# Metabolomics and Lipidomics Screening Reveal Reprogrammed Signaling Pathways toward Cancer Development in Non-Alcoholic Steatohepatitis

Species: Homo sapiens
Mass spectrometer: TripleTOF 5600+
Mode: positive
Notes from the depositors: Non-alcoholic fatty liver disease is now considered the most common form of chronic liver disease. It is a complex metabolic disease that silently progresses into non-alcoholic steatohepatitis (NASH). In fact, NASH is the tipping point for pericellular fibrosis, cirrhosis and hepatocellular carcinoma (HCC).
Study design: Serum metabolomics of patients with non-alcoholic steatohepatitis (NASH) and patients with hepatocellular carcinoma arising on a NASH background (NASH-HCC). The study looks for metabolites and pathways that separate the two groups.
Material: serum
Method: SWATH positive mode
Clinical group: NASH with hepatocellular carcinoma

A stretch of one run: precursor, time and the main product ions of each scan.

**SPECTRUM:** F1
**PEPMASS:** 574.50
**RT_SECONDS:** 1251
mz int
571.335 818
570.453 360
561.406 442
559.469 547
559.397 498
558.373 515
557.369 999
555.355 412
551.328 561
550.624 396
535.395 539
519.401 445
517.387 443
279.231 526
//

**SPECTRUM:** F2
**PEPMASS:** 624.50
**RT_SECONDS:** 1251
mz int
621.411 665
619.406 665
617.387 999
616.401 493
615.438 578
613.327 553
611.321 962
611.188 675
610.187 876
605.427 745
603.413 605
601.386 895
355.070 643
309.279 608
//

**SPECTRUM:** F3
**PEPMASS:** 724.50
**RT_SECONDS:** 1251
mz int
715.544 49
714.511 78
713.492 56
712.495 49
711.487 70
704.573 99
703.566 299
702.562 665
701.557 999
681.444 65
680.446 142
664.470 56
185.076 106
184.073 850
//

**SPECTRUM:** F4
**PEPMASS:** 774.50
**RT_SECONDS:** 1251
mz int
770.521 37
768.494 34
767.493 62
766.559 38
761.581 49
760.574 225
759.568 560
758.565 999
757.561 61
756.548 68
738.451 45
737.448 98
185.075 56
184.072 347
//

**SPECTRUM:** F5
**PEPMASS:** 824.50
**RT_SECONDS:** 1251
mz int
822.535 318
821.533 535
820.527 999
818.510 192
812.521 195
811.514 265
809.586 231
808.582 441
807.575 466
806.570 850
805.547 243
804.543 475
761.448 183
184.074 357
//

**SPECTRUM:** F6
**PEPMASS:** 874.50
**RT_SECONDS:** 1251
mz int
872.557 370
871.570 352
871.068 426
870.565 954
869.478 282
866.533 281
859.533 566
857.543 364
856.548 639
855.540 999
739.515 299
600.505 370
599.502 766
309.277 360
//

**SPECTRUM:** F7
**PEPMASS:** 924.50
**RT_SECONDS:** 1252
mz int
915.595 665
915.107 737
914.592 999
914.009 642
913.607 487
910.473 414
909.567 651
906.557 508
903.531 992
902.493 449
901.573 413
739.509 470
627.534 699
309.274 574
//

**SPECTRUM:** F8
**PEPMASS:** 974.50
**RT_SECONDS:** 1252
mz int
972.611 576
965.530 466
964.718 855
963.585 575
961.667 494
959.644 466
959.105 999
958.626 891
957.569 906
956.595 465
953.599 505
739.514 620
529.326 534
505.335 532
//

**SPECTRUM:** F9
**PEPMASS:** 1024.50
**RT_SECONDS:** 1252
mz int
1021.650 795
1020.679 581
1017.620 970
1016.653 599
1014.608 579
1013.619 578
1011.663 839
1009.643 651
1009.481 789
1006.677 666
1005.606 999
1001.574 874
739.515 614
557.257 572
//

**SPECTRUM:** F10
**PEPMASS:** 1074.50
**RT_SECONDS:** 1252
mz int
1070.688 691
1069.686 630
1069.568 547
1068.657 589
1067.709 646
1063.654 548
1061.707 589
1058.612 605
1057.619 743
1053.715 879
1052.647 720
739.511 999
613.316 538
573.358 533
//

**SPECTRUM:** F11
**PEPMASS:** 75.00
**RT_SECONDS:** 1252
mz int
72.080 42
70.067 44
69.044 70
68.056 35
65.040 51
61.033 94
60.083 33
60.051 111
59.050 999
56.050 54
55.055 31
53.039 67
53.002 224
51.025 51
//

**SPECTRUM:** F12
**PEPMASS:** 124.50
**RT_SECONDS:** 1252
mz int
122.092 315
121.028 320
118.085 999
114.089 169
108.076 212
107.069 168
91.052 306
80.052 200
77.039 197
73.063 317
65.037 492
59.072 279
59.048 888
58.064 599
//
